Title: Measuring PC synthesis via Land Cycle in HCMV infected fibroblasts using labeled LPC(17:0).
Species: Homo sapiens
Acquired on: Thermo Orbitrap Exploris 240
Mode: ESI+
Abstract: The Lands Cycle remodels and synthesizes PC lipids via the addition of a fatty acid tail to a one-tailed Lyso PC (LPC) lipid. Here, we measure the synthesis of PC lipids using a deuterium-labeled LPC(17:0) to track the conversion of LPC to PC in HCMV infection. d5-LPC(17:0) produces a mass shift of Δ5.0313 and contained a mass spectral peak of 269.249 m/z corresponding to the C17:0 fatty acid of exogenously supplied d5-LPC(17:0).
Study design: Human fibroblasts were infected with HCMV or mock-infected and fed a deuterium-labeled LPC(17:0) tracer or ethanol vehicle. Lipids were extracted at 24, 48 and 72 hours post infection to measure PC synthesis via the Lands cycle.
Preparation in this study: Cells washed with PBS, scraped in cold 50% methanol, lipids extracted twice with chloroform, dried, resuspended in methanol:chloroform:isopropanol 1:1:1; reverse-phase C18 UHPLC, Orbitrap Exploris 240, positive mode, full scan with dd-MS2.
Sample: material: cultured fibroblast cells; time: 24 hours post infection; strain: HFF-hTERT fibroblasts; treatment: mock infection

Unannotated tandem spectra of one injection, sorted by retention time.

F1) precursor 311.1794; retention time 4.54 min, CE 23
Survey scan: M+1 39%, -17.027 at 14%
68.8996:515 91.0542:999 105.0700:728 174.9348:456 182.8948:480 256.1649:501 311.1801:784

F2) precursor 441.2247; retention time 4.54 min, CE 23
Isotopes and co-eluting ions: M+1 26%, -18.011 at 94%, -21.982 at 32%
67.9947:22 77.0503:19 82.8703:22 117.0268:20 205.1379:21 266.1429:19 335.0388:20 362.3565:19 377.1418:23 382.0137:23 386.8832:20 441.2246:999

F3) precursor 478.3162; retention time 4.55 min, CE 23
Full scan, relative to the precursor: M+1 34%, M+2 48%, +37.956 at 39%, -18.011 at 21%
61.0433:889 93.0534:873 94.0901:899 107.9913:922 110.9246:999 141.8349:904 155.1744:886

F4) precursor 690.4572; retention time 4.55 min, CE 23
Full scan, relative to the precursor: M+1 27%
92.0094:516 184.0733:656 252.0187:481 253.1660:562 293.1740:732 294.1792:694 317.2576:559 485.5704:624 616.3594:679 672.4216:999

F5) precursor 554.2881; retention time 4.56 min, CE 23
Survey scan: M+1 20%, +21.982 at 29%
147.9679:84 229.9191:64 284.9535:63 311.0788:59 384.3878:71 399.8929:65 413.2683:999

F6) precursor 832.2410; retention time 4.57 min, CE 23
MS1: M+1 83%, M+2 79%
92.0564:68 149.0452:83 175.8946:67 207.1037:79 207.1189:66 221.0844:98 225.8223:80 239.0951:132 281.0528:104 299.0622:295 355.0702:999 374.3712:71 415.0366:97 429.0890:132

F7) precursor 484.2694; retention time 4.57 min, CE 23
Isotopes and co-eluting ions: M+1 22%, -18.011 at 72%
79.0860:110 133.0858:153 163.1536:114 184.7791:128 260.8500:114 307.3520:116 332.8162:136 437.3715:125 467.3589:123 484.2758:999

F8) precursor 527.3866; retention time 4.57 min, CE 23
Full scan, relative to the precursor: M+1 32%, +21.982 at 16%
184.0733:999 386.2784:36 387.2896:118 484.2519:93 527.3875:134

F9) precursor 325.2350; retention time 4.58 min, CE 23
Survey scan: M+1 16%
73.0334:25 134.9598:29 164.0965:26 189.2011:24 325.2349:999

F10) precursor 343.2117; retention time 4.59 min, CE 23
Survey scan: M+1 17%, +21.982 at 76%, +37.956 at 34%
55.0177:940 70.0282:999 78.0252:882 169.1486:978 173.0886:853 176.1707:886 179.9637:915 193.0375:981 258.3045:850 266.9789:847

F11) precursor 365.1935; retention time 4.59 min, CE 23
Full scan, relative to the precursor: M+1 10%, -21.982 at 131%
96.1060:17 100.1117:17 102.8600:16 365.1933:999

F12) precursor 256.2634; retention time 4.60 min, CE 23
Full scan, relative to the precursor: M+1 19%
256.2633:999

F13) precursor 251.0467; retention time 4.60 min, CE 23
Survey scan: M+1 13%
77.0398:6 135.0804:14 251.0466:999

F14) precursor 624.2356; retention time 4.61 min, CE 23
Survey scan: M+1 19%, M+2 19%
184.0733:999 185.0772:101 239.0950:63 240.8221:51 257.2434:49 265.8895:55 295.1027:73 565.2060:62

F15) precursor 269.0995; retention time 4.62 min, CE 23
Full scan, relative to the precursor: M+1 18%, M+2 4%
269.0993:999 269.1901:13 269.2279:6 269.2476:12 269.3032:8

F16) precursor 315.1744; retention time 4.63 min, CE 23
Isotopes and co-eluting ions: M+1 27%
75.8933:802 120.9112:887 141.9694:884 213.1280:923 255.2114:999 312.9291:870

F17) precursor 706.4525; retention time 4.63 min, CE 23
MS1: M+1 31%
177.0980:520 184.0742:610 206.9793:472 233.1139:520 259.1701:999 284.0374:601

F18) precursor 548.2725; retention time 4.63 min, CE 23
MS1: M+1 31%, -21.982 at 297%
70.9601:15 164.0085:17 167.9796:23 184.0733:128 185.0767:20 185.9897:17 186.0779:19 222.8466:16 222.8605:17 284.1062:18 505.2318:83 548.2722:999

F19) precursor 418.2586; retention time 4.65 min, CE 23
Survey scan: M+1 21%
75.0666:910 102.9776:999 246.9448:900 383.6693:996 394.0488:877

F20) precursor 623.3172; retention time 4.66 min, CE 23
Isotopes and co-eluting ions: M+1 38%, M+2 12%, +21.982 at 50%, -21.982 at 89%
70.0408:14 166.9175:13 184.0733:322 185.0769:38 203.0524:17 265.0082:39 283.0198:76 341.3051:25 360.7649:15 443.2533:194 605.3032:22 623.3158:999

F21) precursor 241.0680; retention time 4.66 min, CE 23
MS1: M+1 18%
104.8943:879 168.7899:862 210.1800:935 221.8212:999

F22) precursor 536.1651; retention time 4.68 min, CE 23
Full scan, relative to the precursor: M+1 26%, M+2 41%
62.9844:92 68.9693:86 167.2117:92 184.0734:999 261.9158:89 281.0514:134 299.0615:347 386.0085:92 415.0386:140 503.1090:175

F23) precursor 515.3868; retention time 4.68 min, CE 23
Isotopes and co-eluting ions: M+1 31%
184.0732:999 515.3862:154

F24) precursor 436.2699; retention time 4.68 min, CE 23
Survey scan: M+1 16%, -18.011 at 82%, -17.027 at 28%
60.9732:812 92.9735:912 108.8875:781 112.8420:859 118.0857:782 195.1133:999

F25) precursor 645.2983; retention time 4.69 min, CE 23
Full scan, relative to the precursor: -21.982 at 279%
85.1165:39 107.8919:34 241.0333:36 286.9904:236 389.6538:40 463.6533:33 465.2346:772 499.0542:37 551.3041:41 586.3240:43 645.2976:999

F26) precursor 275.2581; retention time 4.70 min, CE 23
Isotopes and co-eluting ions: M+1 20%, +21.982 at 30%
54.0692:750 112.0406:750 145.0444:647 200.0643:769 210.9988:706 214.9184:713 257.2266:999

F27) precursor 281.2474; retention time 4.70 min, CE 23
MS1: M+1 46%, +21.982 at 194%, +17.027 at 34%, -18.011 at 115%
106.1326:238 128.0027:220 145.1838:258 165.9638:238 228.9379:267 261.7283:237 281.2462:999

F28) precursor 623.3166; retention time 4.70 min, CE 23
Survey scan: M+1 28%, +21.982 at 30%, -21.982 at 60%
73.1073:56 143.1572:56 174.1387:61 184.0734:999 185.0767:154 283.0194:130 295.1022:80 444.2560:268 467.7136:73 483.3684:80

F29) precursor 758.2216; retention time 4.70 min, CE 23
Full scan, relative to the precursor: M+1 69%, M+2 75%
149.0452:112 167.0556:90 184.0728:61 221.0853:130 225.0436:142 239.0951:127 281.0517:268 295.1032:95 299.0617:999 300.0594:44 331.9198:48 341.0179:89 355.0705:439 359.0282:408 415.0367:453 429.0887:612 475.0026:47 503.1074:576 504.1064:60 526.9923:44 758.2222:111

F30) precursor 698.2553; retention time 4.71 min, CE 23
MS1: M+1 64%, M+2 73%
73.8781:102 124.0092:99 184.0732:999 185.7872:105 221.0842:192 239.0945:209 295.1028:213 299.0620:117 369.1224:303 460.4341:111 664.4522:155

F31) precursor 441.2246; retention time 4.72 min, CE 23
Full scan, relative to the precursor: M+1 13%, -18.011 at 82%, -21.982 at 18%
55.9175:21 153.9446:23 441.2243:999

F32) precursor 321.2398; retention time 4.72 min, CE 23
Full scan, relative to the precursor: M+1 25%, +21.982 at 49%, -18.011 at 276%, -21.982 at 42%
59.9993:36 63.9979:31 156.0938:32 251.1711:33 321.2406:999

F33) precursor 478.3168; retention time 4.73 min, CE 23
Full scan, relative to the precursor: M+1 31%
79.0428:777 92.9618:656 177.0694:737 264.0748:730 332.3222:999 369.9058:714

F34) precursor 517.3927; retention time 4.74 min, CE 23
82.9494:41 104.1069:51 119.8817:36 134.9413:35 161.1644:34 184.0733:999 185.0769:350 186.0778:289 194.0791:35 224.8996:36 231.8204:36 289.3601:36 357.9172:38 375.4483:36 459.2506:54 475.2129:107 499.3807:45 517.3928:267

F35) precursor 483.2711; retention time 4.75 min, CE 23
76.9506:669 83.0676:774 89.9508:586 388.2440:571 412.0816:592 428.0652:651 467.3609:999

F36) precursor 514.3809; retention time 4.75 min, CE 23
184.0733:999 514.3822:68

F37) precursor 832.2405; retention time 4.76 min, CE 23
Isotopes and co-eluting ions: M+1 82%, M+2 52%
96.9029:60 133.1151:73 160.8230:66 221.0850:82 239.0950:148 281.0505:111 299.0619:348 355.0696:999 413.9465:62 415.0375:86 429.0891:147 514.1261:69 788.8054:60

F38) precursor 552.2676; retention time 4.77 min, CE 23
60.9607:16 87.0883:14 89.0556:15 120.9660:24 145.9967:18 153.9463:18 164.0082:106 184.0735:180 185.0765:58 186.0777:16 389.3014:21 411.2846:34 441.2364:52 484.2764:52 506.2601:94 509.2271:23 509.2648:202 552.2646:999

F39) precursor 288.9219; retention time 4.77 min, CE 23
161.9524:370 220.9351:999 224.9971:308

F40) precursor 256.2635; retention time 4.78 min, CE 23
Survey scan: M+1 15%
256.2632:999
